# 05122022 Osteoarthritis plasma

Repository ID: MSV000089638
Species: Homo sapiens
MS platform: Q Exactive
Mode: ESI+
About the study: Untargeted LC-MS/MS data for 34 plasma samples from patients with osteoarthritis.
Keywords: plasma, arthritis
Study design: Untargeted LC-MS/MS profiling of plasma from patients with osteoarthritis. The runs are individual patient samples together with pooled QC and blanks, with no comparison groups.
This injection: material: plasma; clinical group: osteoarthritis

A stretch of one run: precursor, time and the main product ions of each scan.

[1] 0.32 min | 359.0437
TOP, >50% | 359.0440, 269.0486
MID, 5-20% | 199.9906, 287.0589, 204.0245, 301.0386, 255.0328, 132.0032, 62.9822, 257.0487, 138.0527
LOW, <5% | 134.0191, 315.0539, 146.0187

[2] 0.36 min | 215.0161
TOP, >50% | 72.0811, 215.0162
MID, 5-20% | 137.0707
LOW, <5% | 70.0654, 194.2502

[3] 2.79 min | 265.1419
TOP, >50% | 265.1410
MID, 5-20% | 78.3507, 121.0645, 100.2002, 236.5895, 107.7636, 165.2937, 213.4107, 51.8526

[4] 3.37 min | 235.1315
TOP, >50% | 235.1311
MID, 5-20% | 179.0704, 125.9506, 54.9765

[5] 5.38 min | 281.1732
TOP, >50% | 281.1721, 95.0855
HIGH, 20-50% | 223.0951, 123.1165, 82.9446, 149.9607, 109.1011, 69.0703, 65.9573
MID, 5-20% | 54.0230

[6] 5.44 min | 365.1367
TOP, >50% | 365.1360
HIGH, 20-50% | 313.6851
MID, 5-20% | 172.8907, 183.9157, 183.9310, 62.0385, 57.0456

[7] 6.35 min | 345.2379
TOP, >50% | 345.2376, 62.9821
MID, 5-20% | 123.0416, 313.7051, 112.0995, 313.7415, 320.3834, 271.1169, 303.0090, 212.9382, 74.9840, 91.9497
